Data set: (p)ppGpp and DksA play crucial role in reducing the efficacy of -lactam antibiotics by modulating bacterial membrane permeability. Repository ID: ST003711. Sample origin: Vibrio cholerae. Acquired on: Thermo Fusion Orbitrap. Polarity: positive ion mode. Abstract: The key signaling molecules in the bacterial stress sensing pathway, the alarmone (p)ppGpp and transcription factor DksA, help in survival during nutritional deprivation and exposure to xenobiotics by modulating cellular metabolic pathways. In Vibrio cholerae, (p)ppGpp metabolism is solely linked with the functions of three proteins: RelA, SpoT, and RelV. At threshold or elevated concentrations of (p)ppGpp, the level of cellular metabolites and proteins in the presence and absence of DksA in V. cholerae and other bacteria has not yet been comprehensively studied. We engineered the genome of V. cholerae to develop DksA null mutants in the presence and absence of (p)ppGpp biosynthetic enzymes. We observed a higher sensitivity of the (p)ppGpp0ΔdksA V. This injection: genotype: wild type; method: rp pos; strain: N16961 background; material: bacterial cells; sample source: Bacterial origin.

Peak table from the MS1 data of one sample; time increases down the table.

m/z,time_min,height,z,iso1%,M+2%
211.2057,3.00,9.1e3,-,-,-
208.1777,3.00,6.4e3,-,-,-
197.1173,3.00,5.1e3,-,-,-
302.1721,3.00,4.9e3,-,-,-
259.0925,3.03,1.5e4,-,-,-
239.1489,3.03,7.9e3,-,-,-
237.1842,3.03,6.2e3,-,-,-
163.0754,3.03,6.1e3,-,-,-
91.0543,3.03,5.8e3,-,-,-
195.9665,3.05,1.4e4,-,-,-
356.0691,3.05,1.3e4,-,-,-
468.1020,3.05,6.9e3,-,-,-
95.0605,3.05,6.1e3,-,-,-
158.1257,3.05,5.0e3,-,-,-
79.0544,3.08,1.2e4,-,-,-
227.1642,3.08,7.1e3,-,-,-
273.1673,3.08,6.3e3,-,-,-
323.0639,3.11,1.9e4,-,-,-
161.9696,3.11,1.4e4,-,-,-
332.2796,3.11,7.2e3,-,-,-
191.9719,3.14,2.6e4,-,-,-
213.2213,3.14,1.0e4,-,-,-
248.0766,3.14,1.0e4,-,-,-
93.0128,3.14,7.1e3,-,-,-
145.0972,3.14,6.4e3,-,-,-
635.1417,3.14,5.8e3,-,-,-
242.2196,3.14,5.7e3,-,-,-
175.0965,3.14,5.1e3,-,-,-
273.2061,3.14,5.0e3,-,-,-
165.0910,3.17,3.8e4,-,-,-
308.0812,3.17,3.2e4,-,-,-
185.1900,3.17,1.8e4,-,-,-
143.0815,3.17,7.9e3,-,-,-
189.9923,3.17,7.7e3,-,-,-
237.1845,3.17,7.5e3,-,-,-
278.1832,3.17,7.4e3,-,-,-
173.0803,3.17,6.2e3,-,-,-
220.0638,3.20,2.6e4,-,-,-
177.9923,3.20,1.8e4,-,-,-
406.3528,3.20,1.2e4,-,-,-
143.0339,3.20,6.3e3,-,-,-
145.0346,3.20,5.3e3,-,-,-
181.0860,3.20,4.6e3,-,-,-
291.1188,3.23,7.9e3,-,-,-
112.0839,3.23,6.5e3,-,-,-
431.0682,3.23,6.4e3,-,-,-
117.1023,3.23,6.2e3,-,-,-
259.1904,3.26,7.6e3,-,-,-
280.0967,3.26,7.1e3,-,-,-
177.1274,3.26,6.7e3,-,-,-
241.2049,3.26,5.4e3,-,-,-
144.1100,3.26,4.5e3,-,-,-
201.1121,3.29,6.9e3,-,-,-
194.1468,3.29,6.4e3,-,-,-
449.1214,3.29,5.1e3,-,-,-
161.1325,3.29,4.5e3,-,-,-
149.0961,3.32,1.2e4,-,-,-
357.0670,3.32,1.2e4,-,-,-
149.1325,3.32,1.1e4,-,-,-
373.0806,3.32,6.4e3,-,-,-
142.1308,3.32,5.4e3,-,-,-
265.2163,3.32,5.1e3,-,-,-
158.0028,3.32,4.7e3,-,-,-
152.0567,3.35,4.0e4,-,-,-
284.0990,3.35,3.8e4,-,-,-
169.0472,3.35,2.2e4,-,-,-
129.0546,3.35,2.0e4,-,-,-
374.1032,3.35,9.6e3,-,-,-
193.1216,3.35,8.9e3,-,-,-
151.9746,3.35,5.6e3,-,-,-
313.1144,3.38,8.5e3,-,-,-
372.1055,3.41,4.1e4,-,-,-
130.9653,3.44,4.3e4,-,-,-
218.2196,3.44,1.1e4,-,-,-
153.0547,3.44,7.3e3,-,-,-
140.9400,3.44,6.2e3,-,-,-
468.1021,3.44,5.7e3,-,-,-
292.2200,3.44,4.6e3,-,-,-
215.1390,3.47,3.3e4,-,-,-
133.1013,3.47,2.0e4,-,-,-
276.1555,3.47,1.2e4,-,-,-
175.0965,3.47,6.5e3,-,-,-
161.1172,3.47,5.5e3,-,-,-
138.0550,3.50,7.2e3,-,-,-
136.1202,3.50,6.3e3,-,-,-
163.1118,3.53,1.4e4,-,-,-
83.0493,3.53,7.0e3,-,-,-
192.9793,3.53,6.3e3,-,-,-
431.0682,3.53,5.2e3,-,-,-
206.1984,3.53,5.0e3,-,-,-
334.1608,3.56,1.5e4,-,-,-
115.0503,3.56,6.2e3,-,-,-
150.0583,3.56,5.7e3,-,-,-
194.1620,3.56,5.2e3,-,-,-
190.0710,3.59,2.3e4,-,-,-
141.0910,3.59,2.1e4,-,-,-
290.0863,3.59,1.8e4,-,-,-
212.0529,3.59,1.3e4,-,-,-
203.1067,3.59,7.3e3,-,-,-
278.2327,3.59,4.6e3,-,-,-
237.1849,3.62,7.0e3,-,-,-
428.3817,3.62,5.8e3,-,-,-
136.1050,3.62,5.2e3,-,-,-
131.9505,3.65,1.0e4,-,-,-
193.1217,3.65,7.3e3,-,-,-
174.1277,3.65,7.2e3,-,-,-
166.9864,3.65,5.6e3,-,-,-
178.9638,3.67,2.9e4,-,-,-
453.2144,3.67,1.8e4,-,-,-
680.1100,3.67,1.4e4,-,-,-
256.0791,3.67,1.4e4,-,-,-
102.1278,3.67,6.9e3,-,-,-
270.2509,3.67,5.2e3,-,-,-
135.9818,3.70,6.0e3,-,-,-
161.1172,3.70,5.9e3,-,-,-
273.2061,3.70,5.6e3,-,-,-
140.0319,3.73,2.3e4,-,-,-
231.0176,3.73,2.1e4,-,-,-
104.9635,3.76,3.6e4,-,-,-
299.1264,3.76,8.1e3,-,-,-
193.1208,3.76,7.4e3,-,-,-
72.0446,3.79,1.8e4,-,-,-
464.1431,3.79,1.5e4,-,-,-
152.0165,3.79,1.0e4,-,-,-
346.0548,3.79,9.9e3,-,-,-
139.1392,3.79,6.5e3,-,-,-
280.9936,3.79,6.0e3,-,-,-
128.0707,3.82,1.1e4,-,-,-
218.1832,3.82,7.0e3,-,-,-
237.1837,3.82,6.1e3,-,-,-
314.0912,3.85,1.8e4,-,-,-
111.0554,3.85,7.9e3,-,-,-
332.2797,3.85,7.4e3,-,-,-
173.9615,3.85,6.0e3,-,-,-
171.0628,3.88,3.2e4,-,-,-
131.0704,3.88,1.4e4,-,-,-
141.0910,3.91,2.1e4,-,-,-
164.9772,3.91,9.4e3,-,-,-
526.6410,3.94,2.3e4,-,-,-
290.1711,3.94,1.6e4,-,-,-
118.0500,3.94,1.3e4,-,-,-
191.1794,3.94,5.3e3,-,-,-
372.1056,3.97,2.9e4,-,-,-
180.1019,3.97,1.2e4,-,-,-
153.0546,3.97,5.9e3,-,-,-
208.1777,3.97,5.8e3,-,-,-
306.2429,3.97,4.7e3,-,-,-
387.1222,4.00,2.3e4,-,-,-
183.1016,4.00,1.4e4,-,-,-
197.1153,4.00,8.1e3,-,-,-
86.0965,4.00,7.4e3,-,-,-
133.9661,4.00,6.1e3,-,-,-
276.1191,4.03,2.9e4,-,-,-
161.0122,4.03,1.7e4,-,-,-
257.2111,4.03,6.4e3,-,-,-
193.0287,4.06,1.4e4,-,-,-
393.0833,4.06,1.0e4,-,-,-
176.0554,4.06,8.8e3,-,-,-
237.1841,4.06,8.3e3,-,-,-
243.2319,4.06,7.9e3,-,-,-
328.1504,4.06,7.7e3,-,-,-
183.0376,4.06,6.3e3,-,-,-
112.0839,4.06,5.9e3,-,-,-
173.0785,4.09,2.8e4,-,-,-
147.0139,4.09,1.6e4,-,-,-
151.0965,4.09,1.6e4,-,-,-
208.0028,4.09,7.8e3,-,-,-
334.1610,4.12,3.8e4,-,-,-
173.0808,4.12,7.7e3,-,-,-
112.0758,4.12,7.1e3,-,-,-
117.9894,4.12,6.7e3,-,-,-
664.2311,4.15,2.7e4,-,-,-
198.0373,4.15,1.6e4,-,-,-
241.9540,4.15,1.1e4,-,-,-
161.0961,4.15,8.6e3,-,-,-
181.0020,4.15,6.1e3,-,-,-
100.0394,4.15,5.5e3,-,-,-
120.9809,4.18,1.8e4,-,-,-
225.1824,4.18,1.2e4,-,-,-
203.0162,4.18,9.3e3,-,-,-
168.9803,4.18,5.7e3,-,-,-
181.9872,4.21,4.1e4,-,-,-
139.0182,4.21,2.7e4,-,-,-
356.1202,4.21,1.6e4,-,-,-
486.0635,4.21,1.3e4,-,-,-
222.1125,4.21,8.7e3,-,-,-
468.1021,4.21,7.5e3,-,-,-
299.1264,4.21,7.0e3,-,-,-
241.2050,4.21,6.5e3,-,-,-
161.9814,4.24,2.6e4,-,-,-
181.0711,4.24,1.3e4,-,-,-
146.0812,4.24,1.1e4,-,-,-
113.0234,4.24,8.2e3,-,-,-
226.1590,4.24,6.6e3,-,-,-
478.1466,4.24,6.0e3,-,-,-
227.0638,4.27,1.3e4,-,-,-
243.2319,4.27,6.7e3,-,-,-
405.1245,4.29,1.1e4,-,-,-
328.1141,4.29,1.0e4,-,-,-
269.0744,4.29,6.5e3,-,-,-
442.3012,4.29,6.5e3,-,-,-
221.0844,4.29,5.7e3,-,-,-
205.0819,4.32,8.1e3,-,-,-
179.1064,4.32,6.6e3,-,-,-
357.0669,4.32,6.3e3,-,-,-
247.0925,4.32,5.3e3,-,-,-
88.0394,4.32,5.2e3,-,-,-
616.6518,4.35,4.6e4,2,57,-
635.6283,4.35,2.9e4,-,-,-
609.6575,4.35,2.7e4,-,-,-
627.6432,4.35,2.3e4,-,-,-
630.6516,4.35,2.2e4,-,-,-
208.1332,4.35,1.6e4,-,-,-
351.0412,4.35,1.2e4,-,-,-
363.1399,4.35,1.1e4,-,-,-
122.0965,4.35,7.2e3,-,-,-
186.0761,4.38,2.8e4,-,-,-
120.9809,4.38,1.9e4,-,-,-
138.0550,4.38,1.8e4,-,-,-
189.1597,4.38,5.6e3,-,-,-
175.0964,4.38,5.5e3,-,-,-
215.1391,4.41,3.1e4,-,-,-
141.0910,4.41,2.1e4,-,-,-
126.0550,4.41,1.3e4,-,-,-
192.1383,4.41,1.1e4,-,-,-
206.0668,4.41,5.8e3,-,-,-
448.0867,4.44,1.4e4,-,-,-
259.1905,4.44,7.1e3,-,-,-
181.0852,4.44,5.2e3,-,-,-
213.2213,4.47,5.7e3,-,-,-
144.0656,4.50,4.3e4,-,-,-
280.0967,4.50,6.1e3,-,-,-
218.1832,4.50,6.1e3,-,-,-
212.0530,4.53,3.9e4,-,-,-
100.0758,4.53,1.8e4,-,-,-
190.0710,4.53,1.5e4,-,-,-
520.1391,4.53,9.9e3,-,-,-
127.0503,4.53,9.1e3,-,-,-
239.0950,4.53,5.6e3,-,-,-
144.1019,4.53,5.5e3,-,-,-
191.1795,4.53,5.3e3,-,-,-
403.2301,4.56,2.4e4,-,-,-
208.1777,4.56,6.6e3,-,-,-
332.2796,4.56,6.4e3,-,-,-
163.0754,4.56,6.2e3,-,-,-
525.1828,4.59,4.2e4,-,-,-
404.1268,4.59,1.3e4,-,-,-
172.1413,4.59,7.5e3,-,-,-
192.9794,4.59,7.3e3,-,-,-
167.0554,4.59,6.7e3,-,-,-
243.1955,4.59,6.4e3,-,-,-
329.0053,4.59,6.2e3,-,-,-
161.1172,4.59,5.7e3,-,-,-
187.1693,4.59,5.4e3,-,-,-
194.1468,4.62,5.5e3,-,-,-
362.1923,4.65,2.5e4,-,-,-
318.2024,4.65,2.0e4,-,-,-
256.2352,4.65,1.3e4,-,-,-
385.6956,4.65,9.5e3,-,-,-
392.2878,4.65,7.2e3,-,-,-
307.1122,4.68,8.0e3,-,-,-
257.2112,4.68,7.0e3,-,-,-
223.0965,4.68,5.5e3,-,-,-
141.0908,4.71,2.1e4,-,-,-
316.1333,4.71,8.9e3,-,-,-
211.1329,4.71,6.7e3,-,-,-
281.0513,4.74,7.6e3,-,-,-
189.1121,4.74,5.8e3,-,-,-
349.1976,4.77,1.6e4,-,-,-
141.0659,4.77,1.0e4,-,-,-
280.9936,4.77,7.8e3,-,-,-
173.1536,4.77,7.3e3,-,-,-
165.1386,4.77,5.7e3,-,-,-
156.1464,4.80,1.1e4,-,-,-
362.1383,4.80,1.0e4,-,-,-
255.1955,4.80,9.2e3,-,-,-
227.1642,4.80,9.0e3,-,-,-
142.0863,4.80,6.0e3,-,-,-
400.1464,4.83,1.9e4,-,-,-
183.1015,4.83,1.3e4,-,-,-
158.0812,4.83,1.0e4,-,-,-
317.0294,4.83,9.4e3,-,-,-
222.1489,4.83,6.6e3,-,-,-
271.0327,4.86,3.5e4,-,-,-
468.1022,4.86,6.8e3,-,-,-
177.1274,4.86,5.6e3,-,-,-
275.1238,4.89,1.7e4,-,-,-
278.1348,4.89,1.4e4,-,-,-
297.1058,4.89,8.5e3,-,-,-
239.1490,4.89,7.4e3,-,-,-
195.1228,4.92,3.8e4,-,-,-
141.0910,4.92,2.1e4,-,-,-
398.1309,4.92,1.4e4,-,-,-
165.1274,4.92,1.3e4,-,-,-
155.0703,4.92,1.1e4,-,-,-
304.1868,4.92,9.6e3,-,-,-
164.9481,4.92,6.0e3,-,-,-
428.3819,4.92,5.0e3,-,-,-
123.0442,4.94,3.3e4,-,-,-
286.1762,4.94,1.2e4,-,-,-
273.1082,4.94,1.0e4,-,-,-
141.0547,4.94,8.3e3,-,-,-
229.1547,4.97,3.4e4,-,-,-
295.0902,4.97,1.6e4,-,-,-
290.1349,4.97,1.4e4,-,-,-
229.2163,4.97,6.2e3,-,-,-
129.0547,5.00,1.3e4,-,-,-
213.1485,5.00,9.6e3,-,-,-
130.1308,5.00,6.0e3,-,-,-
318.1661,5.03,1.5e4,-,-,-
193.1217,5.03,6.8e3,-,-,-
208.0029,5.03,6.6e3,-,-,-
95.0605,5.03,6.1e3,-,-,-
332.1818,5.06,2.3e4,-,-,-
161.0961,5.06,8.1e3,-,-,-
215.2006,5.06,6.2e3,-,-,-
185.0421,5.09,1.3e4,-,-,-
183.1013,5.09,1.3e4,-,-,-
300.1919,5.09,9.6e3,-,-,-
133.9661,5.09,5.5e3,-,-,-
137.0295,5.09,5.0e3,-,-,-
165.0910,5.12,2.1e4,-,-,-
348.1403,5.15,1.3e4,-,-,-
88.9911,5.15,6.3e3,-,-,-
243.2319,5.15,5.9e3,-,-,-
195.1002,5.15,5.3e3,-,-,-
142.0863,5.18,6.5e3,-,-,-
248.9674,5.21,4.7e3,-,-,-
315.1551,5.24,1.4e4,-,-,-
253.2164,5.24,1.3e4,-,-,-
129.0303,5.24,6.1e3,-,-,-
207.2107,5.24,5.5e3,-,-,-
128.1152,5.24,5.4e3,-,-,-
331.2843,5.24,5.0e3,-,-,-
141.0910,5.27,2.0e4,-,-,-
225.1851,5.27,8.1e3,-,-,-
125.1325,5.27,6.4e3,-,-,-
169.0472,5.30,3.6e4,-,-,-
345.0429,5.30,1.4e4,-,-,-
173.0288,5.30,1.4e4,-,-,-
398.1310,5.30,1.3e4,-,-,-
151.9746,5.30,8.7e3,-,-,-
340.0875,5.30,8.7e3,-,-,-
223.1329,5.30,8.5e3,-,-,-
194.1468,5.30,8.0e3,-,-,-
146.9740,5.30,7.5e3,-,-,-
115.0867,5.30,6.1e3,-,-,-
175.0965,5.30,6.1e3,-,-,-
300.1918,5.33,1.6e4,-,-,-
316.1333,5.33,7.7e3,-,-,-
179.1061,5.33,6.9e3,-,-,-
144.1019,5.33,6.5e3,-,-,-
259.1904,5.33,6.5e3,-,-,-
197.1172,5.33,5.6e3,-,-,-
198.9849,5.36,3.4e4,-,-,-
153.0523,5.36,1.8e4,-,-,-
241.1799,5.36,7.7e3,-,-,-
267.2320,5.36,6.6e3,-,-,-
163.0753,5.36,5.9e3,-,-,-
217.1071,5.39,1.1e4,-,-,-
255.2683,5.39,7.3e3,-,-,-
113.0190,5.39,5.4e3,-,-,-
311.0987,5.42,4.0e4,-,-,-
141.0910,5.42,2.3e4,-,-,-
181.0835,5.42,1.4e4,-,-,-
164.9801,5.42,1.3e4,-,-,-
85.0285,5.42,6.1e3,-,-,-
272.2304,5.45,6.9e3,-,-,-
549.0780,5.48,2.6e4,-,-,-
223.0965,5.48,6.9e3,-,-,-
356.0695,5.48,6.8e3,-,-,-
305.2517,5.48,6.3e3,-,-,-
728.2270,5.51,3.2e4,-,-,-
241.2049,5.51,7.6e3,-,-,-
81.0530,5.51,5.6e3,-,-,-
318.1660,5.54,3.5e4,-,-,-
256.1755,5.54,1.9e4,-,-,-
185.0807,5.54,1.7e4,-,-,-
280.0968,5.54,8.0e3,-,-,-
128.1151,5.54,6.1e3,-,-,-
333.1853,5.57,2.6e4,-,-,-
517.2617,5.57,1.4e4,-,-,-
255.1955,5.57,6.8e3,-,-,-
70.9805,5.57,6.7e3,-,-,-
125.0710,5.57,5.9e3,-,-,-
163.9876,5.57,4.9e3,-,-,-
372.1056,5.60,2.1e4,-,-,-
168.0080,5.60,1.2e4,-,-,-
348.1766,5.60,9.9e3,-,-,-
88.9685,5.60,6.9e3,-,-,-
252.1887,5.60,5.9e3,-,-,-
265.1438,5.63,2.3e4,-,-,-
330.2024,5.63,1.3e4,-,-,-
129.0545,5.63,9.9e3,-,-,-
278.0748,5.63,8.9e3,-,-,-
280.9936,5.63,8.4e3,-,-,-
144.1100,5.63,5.2e3,-,-,-
121.0077,5.66,4.3e4,-,-,-
231.0435,5.66,3.2e4,-,-,-
196.0031,5.66,2.3e4,-,-,-
